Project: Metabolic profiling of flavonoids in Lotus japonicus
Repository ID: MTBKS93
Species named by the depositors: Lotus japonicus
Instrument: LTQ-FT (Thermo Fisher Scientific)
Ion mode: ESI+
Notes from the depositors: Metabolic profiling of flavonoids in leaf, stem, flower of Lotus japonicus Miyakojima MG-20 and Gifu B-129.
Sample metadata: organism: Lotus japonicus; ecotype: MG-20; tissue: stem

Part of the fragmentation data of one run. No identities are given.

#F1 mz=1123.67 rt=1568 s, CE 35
1107.69 4
1106.66 17
1105.63 24
1096.64 3
1095.56 4
1067.63 20
1066.66 62
1065.66 100
1062.83 1
1061.70 1
1038.67 2
1037.62 3
996.60 1
995.60 4
994.51 7
949.68 1
948.72 2
898.46 2
881.60 1
863.37 3

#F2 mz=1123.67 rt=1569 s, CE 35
1107.80 5
1106.71 16
1105.66 23
1096.68 3
1095.67 4
1079.77 1
1067.74 18
1066.66 60
1065.61 100
1061.82 2
1038.63 2
1037.57 4
996.64 1
995.55 4
994.60 5
948.66 1
898.54 1
864.50 1
863.48 3

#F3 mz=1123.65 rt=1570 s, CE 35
1107.66 4
1106.68 17
1105.62 25
1096.71 3
1095.76 3
1067.62 19
1066.64 60
1065.62 100
1039.82 2
1038.67 3
1037.67 4
996.54 1
995.53 5
994.51 6
911.79 1
898.51 1
864.45 2
863.39 2
768.64 1

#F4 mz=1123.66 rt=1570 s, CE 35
1107.76 6
1106.63 17
1105.69 23
1097.75 1
1096.62 2
1095.77 3
1067.65 20
1066.62 61
1065.65 100
1061.68 1
1038.74 3
1037.70 4
996.67 1
995.63 4
994.56 7
948.66 2
911.60 1
898.62 2
881.57 1
864.52 1
863.39 3

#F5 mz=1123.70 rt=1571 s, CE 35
1107.74 5
1106.62 17
1105.60 22
1096.54 3
1095.55 3
1067.71 22
1066.59 61
1065.59 100
1062.72 1
1061.79 1
1038.66 3
1037.65 3
996.71 1
995.59 5
994.57 7
948.61 1
911.65 1
899.54 1
898.80 1
864.62 1
863.48 3

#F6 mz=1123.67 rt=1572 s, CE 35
1107.72 5
1106.62 13
1105.64 22
1096.67 2
1095.60 5
1067.65 17
1066.59 64
1065.59 100
1062.70 2
1061.56 1
1038.70 3
1037.59 4
996.79 1
995.70 4
994.66 9
948.48 1
898.65 2
864.45 1
863.45 3

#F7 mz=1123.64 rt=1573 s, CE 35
1107.74 5
1106.61 15
1105.68 25
1096.60 3
1095.65 3
1067.62 20
1066.62 63
1065.64 100
1039.63 1
1038.64 2
1037.63 4
996.66 1
995.65 4
994.65 7
948.55 1
899.67 1
898.56 2
864.51 2
863.47 2

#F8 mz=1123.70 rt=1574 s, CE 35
1107.74 5
1106.70 15
1105.67 22
1096.66 2
1095.69 3
1067.75 18
1066.64 58
1065.65 100
1061.68 1
1038.73 2
1037.71 4
995.64 4
994.60 8
899.68 1
898.58 2
881.67 1
864.67 2
863.55 2

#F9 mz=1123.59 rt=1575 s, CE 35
1107.69 5
1106.63 17
1105.65 25
1096.67 3
1095.73 3
1067.68 19
1066.61 60
1065.69 100
1039.60 1
1038.75 2
1037.71 5
995.60 4
994.55 7
966.75 1
948.64 1
898.57 2
882.54 1
863.52 2

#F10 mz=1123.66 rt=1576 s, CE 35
1107.59 6
1106.66 14
1105.65 24
1096.73 3
1095.65 4
1067.72 22
1066.60 65
1065.61 100
1061.77 2
1038.68 4
1037.69 3
996.75 2
995.61 4
994.62 7
948.84 1
899.53 1
898.52 3
864.59 2
863.46 3
785.77 1

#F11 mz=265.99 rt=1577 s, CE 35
249.05 100
231.21 1

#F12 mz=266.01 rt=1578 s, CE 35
249.02 100
231.01 1

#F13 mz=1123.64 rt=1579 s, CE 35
1107.65 4
1106.67 18
1105.68 24
1096.77 2
1095.62 3
1067.65 19
1066.65 65
1065.62 100
1062.62 1
1061.50 1
1038.64 2
1037.65 3
995.61 5
994.58 8
948.52 2
898.62 2
882.48 1
864.60 1
863.52 2

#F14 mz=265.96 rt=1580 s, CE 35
249.06 100

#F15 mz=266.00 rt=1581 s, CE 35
249.15 100

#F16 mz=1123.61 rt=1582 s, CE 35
1107.75 4
1106.63 14
1105.65 24
1096.76 2
1095.68 4
1067.65 18
1066.62 58
1065.66 100
1061.62 1
1039.65 1
1038.73 2
1037.65 3
995.58 5
994.51 6
949.86 1
948.65 1
898.41 1
881.58 1
864.47 1
863.43 2

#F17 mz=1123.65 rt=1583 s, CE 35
1107.70 7
1106.68 16
1105.70 26
1096.64 2
1095.61 3
1067.62 22
1066.65 66
1065.68 100
1062.62 1
1061.61 1
1038.58 2
1037.68 5
996.74 1
995.61 5
994.56 8
966.61 1
949.49 1
948.61 1
898.59 2
864.46 1
863.49 3

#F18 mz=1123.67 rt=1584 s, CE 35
1107.72 6
1106.63 14
1105.65 24
1096.80 1
1095.71 4
1067.78 18
1066.67 59
1065.61 100
1061.61 1
1038.79 3
1037.68 4
996.61 2
995.58 4
994.53 6
899.51 1
881.48 2
863.47 3

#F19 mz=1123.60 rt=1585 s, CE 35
1107.70 5
1106.64 15
1105.57 23
1097.55 1
1096.56 2
1095.56 3
1067.58 19
1066.60 66
1065.55 100
1061.99 1
1039.66 1
1038.61 3
1037.57 3
995.63 4
994.58 7
948.58 2
899.55 2
898.48 1
864.53 1
863.49 2
852.50 1

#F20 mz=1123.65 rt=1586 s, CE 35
1107.73 4
1106.64 14
1105.64 22
1096.65 2
1095.61 3
1067.71 19
1066.60 63
1065.58 100
1038.62 3
1037.64 3
996.77 2
995.61 5
994.56 9
948.63 2
898.74 2
864.45 2
863.31 2

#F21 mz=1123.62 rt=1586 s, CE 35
1107.72 6
1106.70 14
1105.72 26
1096.77 2
1095.73 3
1067.69 20
1066.66 61
1065.66 100
1061.75 2
1039.54 1
1038.66 2
1037.65 3
996.70 1
995.59 4
994.59 6
898.67 2
881.60 1
863.47 3

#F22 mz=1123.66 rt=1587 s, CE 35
1107.67 6
1106.70 17
1105.67 22
1096.75 2
1095.51 3
1067.67 20
1066.64 64
1065.62 100
1062.63 1
1061.65 2
1038.71 2
1037.60 3
996.66 1
995.58 4
994.60 7
948.66 2
899.65 1
898.55 2
882.62 1
864.46 1
863.46 2

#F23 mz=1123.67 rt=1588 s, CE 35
1107.63 6
1106.60 15
1105.61 23
1097.64 1
1096.69 3
1095.58 4
1067.60 18
1066.62 66
1065.59 100
1038.61 2
1037.58 3
996.62 1
995.62 4
994.60 8
949.53 1
948.67 1
898.51 1
864.46 1
863.35 3

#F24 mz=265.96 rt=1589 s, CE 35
249.05 100
247.12 1

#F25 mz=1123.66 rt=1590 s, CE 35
1107.66 5
1106.65 16
1105.66 25
1096.69 2
1095.67 4
1094.99 1
1067.59 19
1066.58 59
1065.59 100
1061.78 1
1038.56 2
1037.59 4
995.61 5
994.59 9
949.71 1
948.75 2
899.53 1
898.53 2
881.67 1
863.47 3

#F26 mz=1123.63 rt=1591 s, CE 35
1107.65 5
1106.64 14
1105.64 22
1096.71 2
1095.68 5
1067.61 19
1066.61 69
1065.58 100
1062.62 1
1061.69 2
1038.65 3
1037.62 4
996.64 2
995.54 4
994.59 8
949.61 1
948.67 2
899.35 1
898.52 2
864.55 2
863.54 2

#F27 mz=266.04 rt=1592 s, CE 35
249.18 100
246.99 1
229.05 2

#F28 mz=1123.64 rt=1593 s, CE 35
1107.87 4
1106.70 14
1105.66 23
1096.69 2
1095.64 3
1067.66 15
1066.68 64
1065.67 100
1061.82 1
1039.68 1
1038.57 3
1037.67 3
996.60 2
995.61 4
994.54 6
948.55 1
898.70 2
864.45 1
863.59 2

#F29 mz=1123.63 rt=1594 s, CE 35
1107.79 6
1106.71 14
1105.65 24
1096.61 2
1095.58 4
1067.61 18
1066.67 58
1065.62 100
1062.65 1
1061.62 2
1038.66 3
1037.67 2
996.87 1
995.62 4
994.59 7
949.80 1
948.59 1
898.71 1
864.58 2
863.52 3

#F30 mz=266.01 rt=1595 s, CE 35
249.00 100
246.97 2

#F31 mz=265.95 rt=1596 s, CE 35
249.01 100
247.11 1
228.95 1

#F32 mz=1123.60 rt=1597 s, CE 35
1107.76 4
1106.62 13
1105.68 24
1096.66 2
1095.77 4
1067.58 16
1066.60 56
1065.59 100
1061.64 1
1038.68 1
1037.71 3
996.45 1
995.55 4
994.52 7
949.81 1
948.75 1
899.64 1
898.51 2
864.50 1
863.45 2

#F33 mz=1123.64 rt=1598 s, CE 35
1107.83 4
1106.67 17
1105.66 22
1097.80 1
1096.61 3
1095.57 4
1067.64 18
1066.63 55
1065.61 100
1061.85 1
1038.59 2
1037.51 3
996.53 1
995.56 4
994.60 5
994.00 1
949.85 1
899.52 1
898.51 2
864.55 1
863.41 1

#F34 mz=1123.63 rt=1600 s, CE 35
1107.73 5
1106.72 15
1105.65 23
1096.69 2
1095.65 4
1067.64 16
1066.66 55
1065.61 100
1062.74 1
1061.68 2
1039.71 1
1038.67 2
1037.57 5
995.52 3
994.53 8
898.64 2
864.41 1
863.46 2
856.52 1

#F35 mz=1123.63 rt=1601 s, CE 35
1107.83 5
1106.68 13
1105.68 25
1096.73 2
1095.75 4
1067.66 21
1066.63 66
1065.60 100
1062.62 1
1061.71 2
1039.63 2
1038.65 4
1037.57 4
995.67 4
994.60 7
948.55 2
899.68 1
898.67 2
881.63 1
864.70 1
863.37 3

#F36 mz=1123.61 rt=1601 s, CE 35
1107.77 5
1106.65 17
1105.61 24
1096.65 3
1095.66 5
1067.76 18
1066.66 65
1065.62 100
1061.83 2
1038.77 3
1037.55 4
996.72 1
995.59 5
994.48 8
976.48 1
949.64 1
948.56 1
898.50 1
864.54 2
863.48 2
767.37 1

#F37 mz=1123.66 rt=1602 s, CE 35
1107.68 5
1106.73 15
1105.68 25
1096.77 1
1095.69 4
1067.69 20
1066.62 60
1065.66 100
1061.78 2
1039.76 1
1038.60 3
1037.57 3
995.67 5
994.60 7
948.70 1
899.60 1
898.62 2
864.52 1
863.38 2

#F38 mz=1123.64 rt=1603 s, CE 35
1107.75 6
1106.65 15
1105.65 23
1096.71 2
1095.65 4
1067.74 17
1066.62 60
1065.56 100
1038.61 3
1037.59 4
996.52 1
995.61 5
994.59 7
948.56 2
899.71 1
898.63 2
864.44 2
863.48 2

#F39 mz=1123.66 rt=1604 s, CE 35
1107.67 4
1106.67 15
1105.65 23
1096.68 2
1095.66 3
1067.71 17
1066.63 59
1065.65 100
1061.77 1
1038.63 2
1037.67 3
996.56 1
995.61 4
994.63 6
948.57 1
899.71 1
898.56 2
881.53 1
864.52 2
863.48 2

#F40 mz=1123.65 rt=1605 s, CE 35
1107.81 5
1106.68 12
1105.64 22
1096.61 2
1095.66 4
1067.68 17
1066.65 56
1065.65 100
1062.83 1
1061.88 1
1039.62 1
1038.71 3
1037.76 3
995.53 4
994.59 8
898.52 2
864.51 2
863.45 3
